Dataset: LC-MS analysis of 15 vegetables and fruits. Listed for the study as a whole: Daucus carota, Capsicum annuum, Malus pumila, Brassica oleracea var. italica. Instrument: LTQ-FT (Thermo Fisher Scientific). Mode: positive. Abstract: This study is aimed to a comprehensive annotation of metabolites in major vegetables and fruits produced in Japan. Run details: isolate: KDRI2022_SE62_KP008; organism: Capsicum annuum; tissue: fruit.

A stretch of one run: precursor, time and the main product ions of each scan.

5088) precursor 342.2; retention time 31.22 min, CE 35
strong (>30%): 135.0
medium (5-30%): 324.1
weak (<5%): 333.2 332.5

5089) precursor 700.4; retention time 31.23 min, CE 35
strong (>30%): 512.2 513.2 344.2
medium (5-30%): 682.4 683.3 553.2 345.2 535.3
weak (<5%): 554.2 365.2 536.3

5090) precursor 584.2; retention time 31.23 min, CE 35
strong (>30%): 325.2 454.1
medium (5-30%): 566.3 436.3 437.3
weak (<5%): 455.2 565.6 509.4 546.1 522.2

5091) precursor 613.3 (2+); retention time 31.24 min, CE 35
strong (>30%): 344.2 415.2 466.3 595.3
medium (5-30%): 196.9 438.3 268.1 512.2 484.3 448.2 270.2 604.7 247.1
weak (<5%): 586.2 298.3 577.4 694.2 779.7 561.3 772.9 729.4 558.8 743.3 286.2 568.9 718.6 600.9 582.0

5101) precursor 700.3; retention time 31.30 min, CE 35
strong (>30%): 512.3 344.3
medium (5-30%): 682.3 553.2 535.4
weak (<5%): 365.2 664.3

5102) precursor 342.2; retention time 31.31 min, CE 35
strong (>30%): 135.0
medium (5-30%): 324.2
weak (<5%): 332.6 155.9 110.0 333.3 323.5 296.4 301.1

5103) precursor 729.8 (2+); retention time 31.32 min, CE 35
strong (>30%): 1028.4 607.1 721.1 431.2 673.5 615.9 647.6 810.4
medium (5-30%): 656.3 1029.4 955.4 900.2 792.4 598.5 786.2 642.5 582.5 520.2 591.6 638.8 559.3 600.0 244.1 573.7 1102.5 1011.4 939.4 533.5

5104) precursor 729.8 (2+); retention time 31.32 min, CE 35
strong (>30%): 1028.4 607.6 721.2 431.3 673.4 647.7 1029.4 810.4 616.0 900.3 656.5 955.5 642.6
medium (5-30%): 786.2 520.2 582.5 606.8 939.5 1011.4 712.2 792.4 591.1 638.7 598.1 787.2 357.0 559.4 648.4

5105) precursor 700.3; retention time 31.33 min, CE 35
strong (>30%): 512.3 513.4 344.2
medium (5-30%): 682.3 683.4 345.3 553.2
weak (<5%): 535.4 554.3 536.4

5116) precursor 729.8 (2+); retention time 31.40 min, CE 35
strong (>30%): 1028.4 607.1 673.4 431.2 721.3 1029.3 647.7 656.4 900.3 786.3
medium (5-30%): 810.4 955.5 615.8 939.5 559.3 520.2 607.8 712.2 639.0 792.4 1011.4 599.9 598.1 533.5 663.4 582.9 1102.6 642.3

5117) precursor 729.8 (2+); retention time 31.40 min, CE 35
strong (>30%): 721.2 1028.4 673.6 607.1 431.2 647.7 656.4 1029.4 616.1 607.9 900.3 582.5 810.4
medium (5-30%): 786.3 533.6 642.6 600.2 573.8 520.3 955.5 590.9 1011.4 939.5 638.8 664.8 811.4 901.4 792.3

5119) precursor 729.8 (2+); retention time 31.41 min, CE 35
strong (>30%): 721.1 1028.4 673.5 607.1 431.2 1029.4 616.0 810.4 900.3 955.5
medium (5-30%): 786.3 647.6 722.0 607.9 520.2 656.2 648.3 656.9 582.5 642.6 792.5 599.7 559.4 244.1 1011.4 901.4 598.1 787.3

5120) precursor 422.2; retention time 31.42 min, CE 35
strong (>30%): 404.1
medium (5-30%): 386.0 368.1 279.4 365.2 301.2
weak (<5%): 377.2 413.5 265.0 356.2 388.3 410.3 345.4

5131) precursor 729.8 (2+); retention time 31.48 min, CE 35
strong (>30%): 1028.4 607.1 431.3 673.5 647.7 721.1 616.0
medium (5-30%): 1029.5 810.4 520.2 900.3 786.2 955.5 642.5 582.6 792.4 1011.3 656.3 712.2 599.8 607.9 633.8 591.2 638.7 559.4 939.5 244.1 639.4

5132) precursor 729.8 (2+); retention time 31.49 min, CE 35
strong (>30%): 1028.4 721.2 607.2 431.2 673.4 1029.5 656.5 647.6 616.0
medium (5-30%): 810.4 955.5 900.5 786.3 520.2 642.6 608.1 792.4 674.4 244.1 939.5 712.4 533.9 1011.4 638.8 599.8 552.0 956.6 559.4

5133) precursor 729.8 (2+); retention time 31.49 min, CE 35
strong (>30%): 721.2 1028.4 607.5 431.3 616.0 673.4 1029.4 656.4 810.4 786.2
medium (5-30%): 674.3 647.7 900.3 606.8 722.0 792.4 955.5 648.4 520.1 939.5 600.0 642.3 712.4 244.0 559.4 664.7 639.1 591.1

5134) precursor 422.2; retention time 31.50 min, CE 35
strong (>30%): 404.0
medium (5-30%): 386.0 368.1 365.3 279.4 201.1 356.1 265.2
weak (<5%): 301.1 306.7 413.1 366.1 246.8 222.6 405.2 260.1 350.1 332.0 377.9

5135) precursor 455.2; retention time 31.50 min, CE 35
strong (>30%): 419.3 293.3 360.2 276.1 359.2 420.3 251.1 438.2 318.2 335.2 317.2
medium (5-30%): 383.2 437.2 233.0 234.2 163.0 198.1 277.2 401.3 205.0 257.3 365.1
weak (<5%): 371.2 197.2 156.1 221.3 294.4 356.2

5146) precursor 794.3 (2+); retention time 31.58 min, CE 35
strong (>30%): 1028.4 560.3 671.7 721.0 785.7 939.4 712.1 900.3 777.0
medium (5-30%): 1029.5 688.4 680.3 520.2 672.5 1011.4 647.9 955.5 1311.5 647.2 1068.3 758.0 561.3 664.5 656.2 738.0 901.3 649.2 729.8

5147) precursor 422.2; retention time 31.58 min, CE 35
strong (>30%): 404.0 365.5
medium (5-30%): 386.1 279.2 201.1 260.3 368.0 413.1 222.5 322.2 385.4
weak (<5%): 265.2 279.9 355.9 413.8 363.2 405.2 306.7 377.3 315.9 301.2 327.1 309.2 247.1 307.4 304.3 249.9

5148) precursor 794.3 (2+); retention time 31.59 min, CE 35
strong (>30%): 672.2 1028.4 560.2 721.2 785.6 712.1 1029.4 939.4 671.2 900.4 647.6 776.7
medium (5-30%): 688.3 680.5 738.2 561.3 940.5 786.5 520.3 662.9 758.2 1068.4 655.0 413.3 642.5 777.5 663.7 664.7

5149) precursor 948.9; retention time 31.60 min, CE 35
strong (>30%): 929.7 926.8 932.8 936.9 935.9
medium (5-30%): 924.0 908.1 911.9 921.6 906.0 931.1 938.4 934.8 915.5 910.5 923.0 920.7 913.1 914.1 897.7 919.4 894.2 909.4 889.1 650.0 901.0 918.2 871.8

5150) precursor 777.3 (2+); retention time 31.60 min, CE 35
strong (>30%): 645.3 711.1 579.1 447.2 513.1 1025.4 893.3 1157.4 381.3
medium (5-30%): 1289.5 745.5 392.3 370.0 761.5 646.0 748.1 265.0 963.6 750.6
weak (<5%): 937.6 708.6 929.0 994.0 863.1 1117.2 765.5 602.5 661.4

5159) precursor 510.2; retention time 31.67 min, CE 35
strong (>30%): 466.2 363.3
medium (5-30%): 448.1 381.0
weak (<5%): 436.7 478.0

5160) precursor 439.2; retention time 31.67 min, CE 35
strong (>30%): 277.1 403.2 260.1 344.2 343.2 319.1
medium (5-30%): 302.1 422.2 217.1 235.1 301.2 367.2 404.3 421.1 147.0 349.2 218.1 385.2 261.0 373.3 205.2 257.1 221.1 355.2
weak (<5%): 204.2 198.1 276.1 392.2

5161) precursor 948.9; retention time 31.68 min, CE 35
strong (>30%): 929.8 924.4 932.6 937.2 912.0 935.5 926.9 919.1
medium (5-30%): 907.3 908.4 914.7 917.5 936.3 934.2 931.4 911.1 915.5 938.5 904.2 913.5 890.6 886.3 925.3 923.2 909.4 892.6 894.4 882.7

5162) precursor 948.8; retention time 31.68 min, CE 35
strong (>30%): 929.9 926.8 922.3 937.2 935.3 924.5 911.8 923.8 913.7 921.0 932.7 907.5
medium (5-30%): 933.8 919.2 910.7 927.5 938.4 936.0 914.7 930.6 931.5 909.2 650.2 884.0 920.1 912.7 905.1 857.0

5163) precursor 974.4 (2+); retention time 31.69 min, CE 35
strong (>30%): 919.1 956.4 957.1 920.3 1028.4 877.6 786.2 851.7 827.1 1311.5 836.2 937.2 1162.6 868.5 860.5 928.5 886.7
medium (5-30%): 1441.6 1029.4 900.4 921.4 947.8 859.7 927.9 910.7 906.2 1440.5 809.1

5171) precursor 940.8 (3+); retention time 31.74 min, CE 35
strong (>30%): 929.1 1049.5 1150.6
medium (5-30%): 891.4 1324.2 820.5 1251.6 1172.1 928.0 920.2 827.1 1050.5 1028.4 785.6 478.3 923.4 1058.1 900.2 607.3 919.5 897.1 878.1 1151.6 905.7 864.9 886.4 868.5 887.0

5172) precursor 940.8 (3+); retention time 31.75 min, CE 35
strong (>30%): 929.2 1049.5
medium (5-30%): 897.1 1050.6 1150.6 820.4 891.5 1251.6 478.3 919.6 928.2 827.2 918.8 607.4 1380.5 1323.9 1151.5 1086.7 785.5 923.1 869.0 886.6 920.6 859.1 877.6 1058.7 1252.7 786.3

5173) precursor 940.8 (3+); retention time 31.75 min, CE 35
strong (>30%): 929.0 1049.5 1172.3 891.5 820.4 1150.6 1251.5 877.6 919.6 928.0 923.1 1028.4
medium (5-30%): 918.8 786.1 607.4 897.2 785.4 1151.5 836.1 1323.5 1086.5 478.3 1058.1 914.7 1050.6 917.3 1324.1 1018.1

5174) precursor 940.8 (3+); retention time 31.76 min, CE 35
strong (>30%): 929.5 928.9 1049.5 1050.5 919.7 1251.6 1323.8 1150.5 928.2 820.4 923.3
medium (5-30%): 891.4 1107.8 1151.5 878.1 886.6 920.6 918.9 607.3 1028.4 785.4 821.5 836.1 868.9 786.3 897.7 900.2 1252.6

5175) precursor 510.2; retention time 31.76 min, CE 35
strong (>30%): 466.2 363.2 448.0
medium (5-30%): 381.1

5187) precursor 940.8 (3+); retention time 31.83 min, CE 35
strong (>30%): 929.1 1049.4
medium (5-30%): 1150.6 923.1 897.2 1172.2 820.5 1050.5 706.5 607.3 886.5 920.3 1251.6 868.7 1323.6 918.7 1108.2 836.1 478.3 859.2 891.4 1028.4 1058.1 878.0 928.1 785.5 827.6 1151.6

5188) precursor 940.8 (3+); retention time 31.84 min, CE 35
strong (>30%): 929.6 928.9 1049.6 1150.6 923.0 920.2 820.4 1107.6 1251.6 891.5 827.0
medium (5-30%): 897.2 928.0 878.3 1050.5 1323.6 858.9 607.3 785.7 836.1 478.3 918.8 1252.5 1151.6 853.3 1028.4 1172.8 821.5

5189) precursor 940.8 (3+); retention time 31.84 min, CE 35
strong (>30%): 928.9 1049.4 1251.6 1323.9 1150.6 820.5 891.5 918.9
medium (5-30%): 1107.8 928.0 877.6 1171.8 1001.2 1086.7 886.4 1151.7 827.2 919.8 607.3 706.4 1058.1 910.2 923.1 478.3 1018.2 868.6 785.4 821.6

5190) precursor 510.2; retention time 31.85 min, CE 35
strong (>30%): 466.1 363.2
medium (5-30%): 448.0 381.0

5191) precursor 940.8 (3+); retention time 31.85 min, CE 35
strong (>30%): 929.2 1049.5 1050.5
medium (5-30%): 1150.4 891.4 1151.4 919.5 820.3 897.1 878.1 920.6 928.0 1323.9 1251.6 786.2 1172.3 1107.7 607.3 886.6 1252.6 1028.3 1173.1 930.2 923.8 1018.2 1108.6 887.8 923.0

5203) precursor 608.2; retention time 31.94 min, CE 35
strong (>30%): 590.0
medium (5-30%): 572.2 283.0 308.1 554.0
weak (<5%): 265.1 591.0

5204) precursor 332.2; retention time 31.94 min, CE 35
strong (>30%): 227.0 314.2
medium (5-30%): 199.1

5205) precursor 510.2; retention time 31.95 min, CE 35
strong (>30%): 467.2 364.3
medium (5-30%): 449.1 466.4 363.4 382.0 251.1 493.2 380.1
weak (<5%): 489.2 487.4 312.1 473.8 362.7 329.7 482.2

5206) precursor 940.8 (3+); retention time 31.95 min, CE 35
strong (>30%): 929.1 1049.5 919.3
medium (5-30%): 1150.5 1324.0 859.3 923.0 1058.4 897.1 1251.6 836.2 868.4 853.3 820.4 891.3 785.3 920.8 1050.4 886.3 478.3 1380.7 786.2 607.3 827.1 910.4 1029.5 914.2 589.4

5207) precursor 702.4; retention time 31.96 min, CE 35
strong (>30%): 286.2 666.3 595.3 684.2 613.4 577.3
medium (5-30%): 399.1 417.4 648.4 474.2 578.2 456.2 612.7 438.1 449.3 580.9 496.1 552.6 563.3 658.5 229.1
weak (<5%): 585.5 674.1 649.4 381.2 603.3 551.0 416.7

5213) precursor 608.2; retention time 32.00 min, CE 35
strong (>30%): 590.2 572.3 283.2
medium (5-30%): 589.6 308.1 554.0
weak (<5%): 265.1 247.1 587.2 443.1 595.2

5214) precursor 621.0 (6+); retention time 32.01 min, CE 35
strong (>30%): 696.2
medium (5-30%): 580.3 598.9 813.5
weak (<5%): 689.1 650.8

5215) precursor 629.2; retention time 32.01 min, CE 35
strong (>30%): 611.0 593.2
medium (5-30%): 575.3 619.8 491.1 488.3
weak (<5%): 601.5 473.3 549.8 616.3 528.2 529.3 505.5 523.5 584.2 620.5 563.3 515.1 494.7 539.1 548.7 576.4 599.3 509.2 524.4 495.4 448.3

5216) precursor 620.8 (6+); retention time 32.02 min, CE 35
strong (>30%): 696.1
medium (5-30%): 580.4 598.8 689.1
weak (<5%): 813.1 650.9 692.7

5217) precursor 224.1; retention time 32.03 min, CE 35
strong (>30%): 164.9

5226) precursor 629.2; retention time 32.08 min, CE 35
strong (>30%): 611.0 593.2
medium (5-30%): 575.2 491.1 620.2
weak (<5%): 449.1 508.9 612.2 589.3 613.3 616.7 607.5 556.7 562.5

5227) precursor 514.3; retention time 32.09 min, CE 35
strong (>30%): 344.2
medium (5-30%): 367.1 197.0
weak (<5%): 339.2 496.3

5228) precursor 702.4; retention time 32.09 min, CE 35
strong (>30%): 286.1 666.2 595.2 613.3 577.3
medium (5-30%): 684.4 474.4 417.2 578.2 399.1 456.3 648.3 438.3
weak (<5%): 425.2 496.1 387.3 466.2 683.8 514.3 229.1 669.7 385.2 616.3 367.1 581.1 691.4 449.2
